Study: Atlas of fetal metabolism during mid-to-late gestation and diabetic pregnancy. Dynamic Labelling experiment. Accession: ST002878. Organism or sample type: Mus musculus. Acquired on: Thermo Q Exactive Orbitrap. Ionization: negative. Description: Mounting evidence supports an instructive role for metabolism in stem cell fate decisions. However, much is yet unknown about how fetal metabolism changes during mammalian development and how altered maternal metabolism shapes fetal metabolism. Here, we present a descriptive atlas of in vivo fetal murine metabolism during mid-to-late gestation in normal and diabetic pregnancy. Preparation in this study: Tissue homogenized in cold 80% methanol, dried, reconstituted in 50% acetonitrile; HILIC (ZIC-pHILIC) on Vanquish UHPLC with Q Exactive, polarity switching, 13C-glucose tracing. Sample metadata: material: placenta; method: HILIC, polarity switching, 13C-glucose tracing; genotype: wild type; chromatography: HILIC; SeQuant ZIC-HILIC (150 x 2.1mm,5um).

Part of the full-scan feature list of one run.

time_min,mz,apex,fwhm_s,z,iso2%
22.54,117.0544,1.0e4,395,-,-
22.59,232.9485,5.7e4,194,-,-
22.59,254.9306,4.6e4,243,-,-
22.59,526.8466,2.4e4,138,-,-
22.59,274.8914,1.3e4,203,-,-
22.59,252.9513,1.3e4,257,-,-
22.59,169.1221,1.1e4,190,-,-
22.59,492.8607,1.1e4,39,-,-
22.59,125.0230,8.0e3,23,-,-
22.64,330.9206,5.8e4,230,-,-
22.64,366.0464,1.4e4,230,-,-
22.64,644.8165,1.3e4,194,-,-
22.64,568.8369,9.1e3,20,-,-
22.64,330.9283,7.9e3,49,-,-
22.70,174.9658,1.1e4,210,-,-
22.70,153.0908,1.0e4,23,-,-
22.75,116.0340,1.2e4,402,-,-
22.75,116.0703,9.2e3,102,-,-
22.75,116.9314,8.7e3,20,-,-
22.81,525.9712,1.8e4,147,-,-
22.81,430.8172,1.4e4,62,-,-
22.81,210.9252,1.3e4,300,-,-
22.81,292.9033,1.0e4,111,-,-
22.81,131.0700,9.4e3,266,-,-
22.86,114.9502,3.0e4,207,-,-
22.92,95.0237,2.9e4,68,-,-
22.92,113.0343,2.9e4,134,-,-
22.92,547.9537,2.7e4,279,-,-
22.92,164.0452,2.5e4,39,-,-
22.92,138.0294,2.1e4,52,-,-
22.92,507.9612,2.0e4,226,-,-
22.92,452.7995,1.5e4,313,-,-
22.92,126.0295,1.4e4,102,-,-
22.92,153.0292,9.8e3,69,-,-
22.97,232.9238,2.1e5,23,-,-
22.97,109.0394,2.0e5,72,1,-
22.97,392.8622,9.4e4,299,1,13
22.97,148.0502,6.3e4,36,-,-
22.97,155.9456,6.2e4,23,-,-
22.97,122.0346,5.9e4,39,-,-
22.97,136.0502,5.8e4,46,-,-
22.97,134.9717,5.2e4,42,-,-
22.97,125.0342,4.8e4,127,-,-
22.97,156.9428,4.8e4,23,-,-
22.97,290.0286,4.8e4,398,-,-
22.97,281.1499,4.1e4,16,-,-
22.97,156.9539,3.6e4,23,-,-
22.97,121.0393,3.1e4,121,-,-
22.97,110.0346,3.1e4,148,-,-
22.97,92.0240,2.9e4,52,-,-
22.97,272.0180,2.4e4,398,-,-
22.97,234.9206,2.4e4,16,-,-
22.97,123.0186,2.4e4,65,-,-
22.97,152.0452,2.4e4,42,-,-
22.97,119.0237,2.4e4,36,-,-
22.97,108.0188,2.1e4,26,-,-
22.97,166.0457,2.1e4,121,-,-
22.97,234.9322,2.1e4,347,-,-
22.97,150.0296,1.8e4,118,-,-
22.97,140.0452,1.8e4,59,-,-
22.97,97.0394,1.8e4,78,-,-
22.97,161.0445,1.7e4,243,-,-
22.97,139.0499,1.7e4,101,-,-
22.97,374.8515,1.6e4,68,-,-
22.97,151.0500,1.3e4,111,-,-
22.97,141.0292,1.3e4,98,-,-
23.03,305.2148,2.2e5,13,-,-
23.03,227.2006,1.6e5,16,-,-
23.03,281.2478,1.5e5,16,1,-
23.03,207.1380,1.3e5,13,-,-
23.03,297.1521,1.2e5,16,-,-
23.03,339.1988,1.1e5,16,-,-
23.03,173.9562,1.0e5,23,-,-
23.03,253.1438,8.3e4,13,-,-
23.03,473.2811,7.4e4,13,-,-
23.03,174.9534,7.2e4,23,-,-
23.03,319.2303,6.8e4,16,-,-
23.03,134.0346,6.3e4,49,-,-
23.03,105.0444,6.0e4,59,-,-
23.03,194.9387,5.8e4,32,-,-
23.03,269.2479,5.5e4,19,-,-
23.03,234.1490,5.2e4,13,-,-
23.03,299.2584,4.5e4,13,-,-
23.03,208.9335,4.3e4,19,-,-
23.03,292.8907,4.2e4,42,-,-
23.03,118.0032,3.6e4,13,-,-
23.03,266.1506,3.5e4,16,-,-
23.03,297.2426,3.4e4,16,-,-
23.03,233.9232,3.0e4,26,-,-
23.03,175.0613,3.0e4,39,-,-
23.03,151.0751,2.9e4,16,-,-
23.03,133.9904,2.7e4,19,-,-
23.03,162.0659,2.6e4,32,-,-
23.03,420.8538,2.5e4,23,-,-
23.03,133.0394,2.2e4,36,-,-
23.03,199.0058,2.2e4,19,-,-
23.03,202.0720,1.9e4,26,-,-
23.03,178.0610,1.8e4,39,-,-
23.03,286.9110,1.7e4,13,-,-
23.03,94.9761,1.6e4,530,-,-
23.03,111.0550,1.4e4,307,-,-
23.03,176.9281,1.4e4,19,-,-
23.03,518.8175,1.3e4,52,-,-
23.03,190.0722,1.3e4,26,-,-
23.03,116.0240,1.2e4,65,-,-
23.03,418.8587,1.1e4,62,-,-
23.03,254.9059,1.1e4,158,-,-
23.08,170.1173,1.9e5,26,1,-
23.08,220.1458,1.3e5,16,-,-
23.08,226.1802,9.6e4,16,-,-
23.08,273.8825,6.8e4,29,-,-
23.08,133.0645,6.7e4,16,-,-
23.08,240.8698,5.9e4,52,-,-
23.08,145.0504,5.0e4,32,-,-
23.08,238.8691,4.4e4,59,-,-
23.08,237.8702,4.0e4,59,-,-
23.08,234.8712,3.4e4,72,-,-
23.08,131.0350,3.4e4,16,-,-
23.08,380.8614,3.1e4,29,-,-
23.08,140.9849,3.0e4,32,-,-
23.08,239.8705,2.8e4,55,-,-
23.08,242.8720,2.7e4,42,-,-
23.08,143.9142,2.5e4,26,-,-
23.08,194.0811,2.5e4,16,-,-
23.08,177.9018,2.3e4,23,-,-
23.08,236.8695,2.1e4,69,-,-
23.08,90.0084,2.1e4,13,-,-
23.08,210.9305,2.1e4,13,-,-
23.08,144.0553,2.0e4,99,-,-
23.08,160.0502,2.0e4,65,-,-
23.08,155.0005,1.8e4,49,-,-
23.08,270.8875,1.7e4,13,-,-
23.08,351.8592,1.6e4,23,-,-
23.08,312.8485,1.6e4,39,-,-
23.08,585.9388,1.1e4,49,-,-
23.13,484.8781,1.2e5,23,-,-
23.13,136.9416,1.1e5,32,-,-
23.13,235.1805,9.7e4,13,-,-
23.13,331.2665,8.4e4,49,1,-
23.13,130.0397,5.4e4,55,-,-
23.13,108.0204,5.4e4,29,-,-
23.13,350.8594,4.9e4,26,3,-
23.13,274.8800,3.2e4,29,-,-
23.13,496.8361,2.7e4,39,-,-
23.13,318.8471,2.6e4,42,-,-
23.13,466.8673,2.4e4,26,-,-
23.13,149.0455,2.4e4,45,-,-
23.13,486.8748,2.1e4,19,-,-
23.13,177.0770,1.9e4,108,-,-
23.13,310.9016,1.8e4,39,-,-
23.13,315.8475,1.8e4,36,-,-
23.13,398.8718,1.6e4,29,-,-
23.13,94.9822,1.6e4,131,-,-
23.13,140.0089,1.5e4,105,-,-
23.19,123.9006,7.0e4,32,-,-
23.19,388.8907,5.4e4,32,-,-
23.19,184.9367,4.4e4,152,-,-
23.19,127.9467,3.0e4,46,-,-
23.19,562.8545,2.6e4,26,-,-
23.19,316.8465,1.9e4,36,-,-
23.19,354.9201,1.7e4,190,-,-
23.19,359.8791,1.3e4,89,-,-
23.19,574.8122,1.3e4,23,-,-
23.19,556.8019,1.1e4,23,-,-
23.19,414.8870,1.0e4,36,-,-
23.24,510.8743,5.1e4,39,1,-
23.24,335.9011,4.8e4,89,-,-
23.24,186.5171,4.4e4,36,-,-
23.24,343.0623,3.6e4,56,-,-
23.24,248.9725,3.5e4,16,-,-
23.24,432.8974,3.1e4,52,-,-
23.24,588.8516,2.9e4,42,-,-
23.24,131.0350,2.7e4,16,-,-
23.24,411.0885,2.6e4,49,-,-
23.24,183.0802,2.2e4,13,-,-
23.24,474.8408,2.1e4,26,-,-
23.24,492.8640,1.8e4,32,-,-
23.24,187.5149,1.7e4,49,-,-
23.24,414.8746,1.5e4,36,-,-
23.24,110.9385,1.3e4,56,-,-
23.24,155.9581,1.0e4,26,-,-
23.29,396.8639,5.1e4,56,1,-
23.29,174.9457,1.4e4,26,-,-
23.29,234.9129,1.1e4,16,-,-
23.35,336.8975,1.8e5,89,1,14
23.35,396.0245,8.1e4,116,-,-
23.35,109.9406,3.8e4,165,-,-
23.35,398.0199,3.4e4,79,-,-
23.35,105.9346,3.2e4,39,-,-
23.35,125.8990,2.1e4,26,-,-
23.35,395.8674,1.7e4,36,-,-
23.35,160.8912,1.3e4,112,-,-
23.35,436.8559,1.2e4,69,-,-
23.35,318.8866,9.9e3,145,-,-
23.35,78.9576,9.6e3,20,-,-
23.40,114.9349,1.7e5,56,-,-
23.40,116.9330,7.2e4,59,-,-
23.40,292.0616,1.5e4,56,-,-
23.40,357.8830,1.4e4,162,-,-
23.40,107.9328,1.3e4,49,-,-
23.40,366.0340,1.1e4,23,-,-
23.46,152.0373,1.5e4,66,-,-
23.46,159.8925,1.3e4,112,-,-
23.46,156.8935,1.1e4,106,-,-
23.51,137.9392,1.9e5,158,-,-
23.51,111.9361,1.8e4,105,-,-
23.51,132.9280,1.1e4,255,-,-
23.51,172.1410,8.7e3,23,-,-
23.51,221.1172,7.7e3,40,-,-
23.51,158.8917,7.6e3,23,-,-
23.56,166.0458,2.1e4,66,-,-
23.56,223.1329,8.6e3,53,-,-
23.62,139.9367,2.6e4,158,-,-
23.62,242.1026,9.4e3,53,-,-
23.68,540.8294,1.5e4,189,-,-
23.68,518.8472,1.2e4,116,-,-
23.68,166.0625,9.0e3,43,-,-
23.68,300.9095,8.5e3,17,-,-
23.68,196.0967,7.6e3,40,-,-
23.73,440.8709,4.7e4,192,-,-
23.73,164.8941,7.8e3,23,-,-
23.79,439.8745,2.7e4,169,-,-
23.79,464.9954,1.1e4,37,-,-
23.79,257.2388,9.5e3,252,-,-
23.79,461.8563,9.2e3,149,-,-
23.79,125.8990,7.6e3,17,-,-
23.79,183.1378,7.6e3,86,-,-
23.84,241.1436,8.8e3,169,-,-
23.89,306.9716,4.3e4,60,-,-
23.89,167.0525,1.8e4,135,-,-
23.95,180.0323,6.7e4,126,-,-
23.95,403.0287,4.9e4,60,1,73
23.95,462.9954,1.3e4,69,-,-
24.01,308.9720,3.4e4,50,-,-
24.01,385.0180,1.3e4,46,-,-
24.01,387.0186,9.4e3,23,-,-
24.06,164.0451,9.3e3,53,-,-
24.06,135.0801,8.1e3,27,-,-
24.12,544.8444,1.4e4,145,-,-
24.12,134.0710,1.0e4,17,-,-
24.12,222.1569,8.7e3,76,-,-
24.12,212.0923,8.4e3,73,-,-
24.12,171.1207,6.4e3,20,-,-
24.18,573.9808,1.1e4,258,-,-
24.18,362.8939,9.0e3,93,-,-
24.18,250.0358,7.2e3,37,-,-
24.23,124.0059,2.4e4,126,-,-
24.23,151.0500,1.1e4,202,-,-
24.23,155.0894,8.5e3,179,-,-
24.28,131.0349,2.7e4,33,-,-
24.28,135.0662,1.2e4,30,-,-
24.28,116.0240,1.1e4,50,-,-
24.28,141.0656,9.1e3,96,-,-
24.28,150.0295,7.8e3,23,-,-
24.28,382.9011,7.7e3,96,-,-
24.28,200.0926,6.7e3,30,-,-
24.34,281.2671,8.3e3,93,-,-
24.34,154.0609,7.7e3,37,-,-
24.34,100.9245,7.4e3,30,-,-
24.40,254.1026,1.0e4,73,-,-
24.40,237.0759,7.4e3,17,-,-
24.45,379.9079,2.8e4,208,-,-
24.45,442.8675,8.9e3,56,-,-
24.50,381.9038,1.4e4,192,-,-
24.56,197.0920,7.4e3,16,-,-
24.62,480.8635,1.1e4,162,-,-
24.62,168.0652,8.0e3,139,-,-
24.67,145.0856,8.4e3,66,-,-
24.67,180.1016,7.8e3,53,-,-
24.67,566.8268,7.1e3,46,-,-
24.73,346.9340,1.2e4,195,-,-
24.73,405.9042,9.8e3,103,-,-
24.73,323.9130,8.4e3,36,-,-
24.73,159.1013,7.6e3,106,-,-
24.73,167.0701,7.4e3,50,-,-
24.78,483.8811,1.5e4,146,-,-
24.78,423.9147,8.5e3,46,-,-
24.78,153.0543,7.8e3,96,-,-
24.78,298.1286,7.6e3,23,-,-
24.78,543.8477,7.3e3,36,-,-
24.78,100.9245,7.2e3,43,-,-
24.78,506.8598,6.5e3,33,-,-
24.89,131.0349,1.7e4,40,-,-
24.89,441.8703,1.6e4,182,-,-
24.89,303.9270,1.1e4,192,-,-
24.89,424.9114,9.4e3,139,-,-
24.89,644.8047,8.1e3,30,-,-
24.89,130.0941,7.9e3,50,-,-
24.89,356.1705,7.7e3,66,-,-
24.89,82.9596,6.9e3,23,-,-
24.95,103.0023,7.7e3,56,-,-
24.95,326.1868,6.8e3,27,-,-
25.00,382.2055,8.1e3,126,-,-
25.00,293.1505,7.4e3,37,-,-
25.00,211.0965,6.5e3,27,-,-
25.06,166.0455,1.9e4,40,-,-
25.06,345.9375,8.8e3,132,-,-
25.06,237.0759,7.9e3,166,-,-
25.06,199.0058,6.9e3,40,-,-
25.11,173.1171,7.5e3,89,-,-
25.11,435.0406,6.6e3,33,-,-
25.11,139.9742,6.2e3,27,-,-
25.17,514.0141,1.2e4,248,-,-
25.17,323.9135,8.8e3,20,-,-
25.17,239.1286,8.3e3,73,-,-
25.17,409.0446,7.5e3,53,-,-
25.17,224.9497,7.3e3,56,-,-
25.17,107.9327,6.4e3,20,-,-
25.22,145.0500,2.4e4,60,-,-
25.22,172.0965,7.7e3,53,-,-
25.22,239.0916,7.7e3,23,-,-
25.22,214.0708,7.2e3,33,-,-
25.28,418.1860,9.0e3,103,-,-
25.28,197.1534,6.6e3,30,-,-
25.34,135.0662,8.7e3,20,-,-
25.34,158.0810,7.5e3,53,-,-
25.39,160.0502,1.1e4,43,-,-
25.39,183.1378,7.9e3,26,-,-
25.44,166.0459,2.3e4,106,-,-
25.44,595.9629,8.9e3,189,-,-
25.44,183.0657,7.9e3,46,-,-
25.44,169.0524,7.3e3,66,-,-
25.44,130.0941,6.9e3,40,-,-
25.44,140.0339,6.6e3,26,-,-
25.50,256.0853,7.7e3,33,-,-
25.50,202.0720,7.2e3,26,-,-
25.55,502.8455,8.7e3,69,-,-
25.61,145.0499,2.3e4,136,-,-
25.61,330.1702,1.1e4,215,-,-
25.61,239.8704,6.6e3,46,-,-
25.66,193.0493,9.9e3,159,-,-
25.72,239.1287,7.1e3,50,-,-
25.72,161.0445,6.9e3,23,-,-
25.89,172.0965,7.4e3,27,-,-
25.89,409.0449,7.4e3,37,-,-
25.94,254.9059,9.1e3,99,-,-
25.94,359.8792,7.7e3,63,-,-
25.94,227.1278,7.4e3,27,-,-
25.94,211.0602,7.2e3,136,-,-
25.94,382.2058,7.0e3,39,-,-
26.00,180.1017,7.9e3,56,-,-
26.00,109.9325,7.1e3,56,-,-
26.00,255.0389,6.3e3,13,-,-
26.05,248.9726,8.2e3,37,-,-
26.11,212.0923,7.8e3,70,-,-
26.11,127.0135,7.6e3,70,-,-
26.16,94.9824,8.0e3,33,-,-
26.16,222.9320,7.0e3,26,-,-
26.33,273.0757,7.0e3,70,-,-
26.33,173.1171,6.6e3,50,-,-
26.38,311.1129,7.7e3,79,-,-
26.44,100.0026,8.3e3,242,-,-
26.44,298.1288,7.8e3,26,-,-
26.44,183.1378,6.9e3,33,-,-
26.49,254.9185,7.5e3,53,-,-
26.55,166.0465,2.3e4,99,-,-
26.55,141.0656,7.4e3,56,-,-
26.55,316.8893,7.3e3,76,-,-
26.55,503.2054,6.8e3,26,-,-
26.60,119.0237,7.6e3,53,-,-
26.60,282.0977,7.4e3,33,-,-
26.66,116.0703,7.1e3,93,-,-
26.66,143.9142,6.7e3,23,-,-
26.66,167.0701,6.4e3,23,-,-
26.71,160.0502,8.7e3,50,-,-
26.71,145.0856,6.8e3,66,-,-
26.77,167.0525,2.2e4,153,-,-
26.77,118.0076,7.4e3,20,-,-
26.83,409.0443,6.8e3,20,-,-
26.94,300.9097,9.0e3,162,-,-
26.99,222.0198,8.6e3,70,-,-
26.99,502.8458,7.9e3,26,-,-
26.99,357.8831,7.5e3,43,-,-
26.99,382.2056,7.3e3,60,-,-
26.99,480.8636,7.2e3,43,-,-
27.16,103.0023,7.3e3,73,-,-
27.16,211.1077,6.8e3,20,-,-
27.21,540.8300,7.7e3,43,-,-
27.21,151.0500,6.9e3,17,-,-
27.21,137.0594,6.9e3,56,-,-
27.27,114.9568,9.3e3,195,-,-
27.32,309.1710,7.0e3,63,-,-
27.38,239.0916,7.8e3,122,-,-
27.43,183.1378,7.8e3,23,-,-
27.43,145.0857,6.9e3,23,-,-
27.43,354.0267,6.9e3,30,-,-
27.43,297.0462,6.4e3,20,-,-
27.54,94.9824,7.6e3,70,-,-
27.54,173.1170,7.4e3,33,-,-
27.65,167.0525,2.2e4,43,-,-
27.71,322.8914,6.3e3,20,-,-
